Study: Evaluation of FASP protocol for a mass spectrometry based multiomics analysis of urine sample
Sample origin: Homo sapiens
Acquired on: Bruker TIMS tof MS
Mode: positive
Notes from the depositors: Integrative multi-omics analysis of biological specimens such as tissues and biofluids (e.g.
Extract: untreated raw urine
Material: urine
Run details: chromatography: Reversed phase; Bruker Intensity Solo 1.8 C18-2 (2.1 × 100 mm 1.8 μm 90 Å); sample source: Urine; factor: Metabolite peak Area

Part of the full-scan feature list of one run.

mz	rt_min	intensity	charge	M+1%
318.161	6.00	5.2e3	1	21
264.083	6.00	4.9e3	-	-
381.074	6.00	2.1e3	-	-
154.048	6.01	4.7e3	-	-
506.145	6.01	4.0e3	-	-
283.125	6.01	3.0e3	-	-
257.067	6.01	2.8e3	-	-
551.227	6.01	2.5e3	1	42
511.172	6.01	2.0e3	-	-
193.069	6.01	2.0e3	-	-
187.105	6.01	2.0e3	-	-
554.191	6.01	1.8e3	-	-
301.135	6.02	9.5e3	1	19
332.177	6.02	8.9e3	1	21
323.116	6.02	4.0e3	1	25
92.048	6.02	3.0e3	-	-
673.139	6.02	2.9e3	1	45
520.149	6.02	2.7e3	1	37
308.072	6.02	2.3e3	-	-
361.108	6.02	2.2e3	-	-
277.150	6.02	2.2e3	-	-
69.044	6.02	2.1e3	-	-
244.093	6.02	2.1e3	-	-
651.158	6.02	1.9e3	-	-
364.038	6.02	1.8e3	-	-
507.679	6.03	6.3e3	2	50
353.166	6.03	5.3e3	-	-
215.100	6.03	4.7e3	1	17
300.151	6.03	4.4e3	-	-
284.109	6.03	2.3e3	-	-
265.114	6.03	1.8e3	-	-
289.085	6.04	7.6e3	1	13
338.130	6.04	5.0e3	1	21
376.119	6.04	3.4e3	-	-
245.078	6.04	2.3e3	-	-
269.146	6.04	2.2e3	-	-
453.181	6.04	1.9e3	-	-
262.107	6.05	5.8e3	-	-
245.080	6.05	2.6e3	-	-
328.171	6.05	2.4e3	-	-
267.104	6.05	2.1e3	-	-
162.052	6.05	2.1e3	-	-
286.136	6.06	7.0e3	-	-
376.166	6.06	5.9e3	1	24
225.120	6.06	2.8e3	1	23
543.197	6.06	2.7e3	2	67
162.039	6.07	3.3e3	-	-
227.136	6.07	3.1e3	-	-
153.052	6.07	2.5e3	-	-
928.400	6.07	2.2e3	2	84
272.103	6.07	1.9e3	-	-
268.100	6.07	1.7e3	-	-
277.113	6.08	8.3e3	1	14
209.125	6.08	7.8e3	1	14
197.089	6.08	5.2e3	1	14
211.105	6.08	5.2e3	-	-
313.110	6.08	5.1e3	-	-
317.082	6.08	2.4e3	-	-
196.093	6.08	2.2e3	-	-
167.116	6.08	1.9e3	-	-
174.110	6.08	1.9e3	-	-
369.077	6.09	9.1e3	1	21
328.135	6.09	7.8e3	1	21
254.146	6.09	4.2e3	-	-
398.187	6.09	4.2e3	1	22
237.120	6.09	3.1e3	-	-
300.176	6.09	2.7e3	-	-
324.140	6.09	2.2e3	-	-
253.113	6.09	2.1e3	-	-
141.052	6.09	1.8e3	-	-
368.138	6.09	1.8e3	1	40
231.131	6.10	2.7e3	-	-
345.077	6.10	2.5e3	1	27
327.066	6.10	2.3e3	-	-
311.156	6.12	3.3e3	1	26
264.069	6.12	2.6e3	-	-
245.183	6.13	3.8e3	-	-
130.157	6.13	3.6e3	-	-
355.181	6.13	2.3e3	-	-
287.156	6.14	5.8e3	-	-
242.048	6.14	4.2e3	-	-
312.047	6.14	2.7e3	-	-
274.067	6.14	2.4e3	-	-
372.087	6.14	1.9e3	-	-
164.068	6.15	8.6e3	1	14
251.135	6.15	7.5e3	-	-
176.035	6.15	7.3e3	1	14
352.098	6.15	6.7e3	1	25
164.035	6.15	3.6e3	-	-
120.079	6.15	3.2e3	-	-
364.193	6.15	2.6e3	-	-
371.140	6.15	2.5e3	-	-
309.017	6.15	2.4e3	-	-
342.234	6.15	2.3e3	-	-
338.138	6.15	2.3e3	-	-
366.108	6.15	2.1e3	-	-
364.149	6.15	2.1e3	-	-
134.025	6.15	1.9e3	-	-
190.095	6.15	1.8e3	-	-
306.040	6.16	4.5e3	-	-
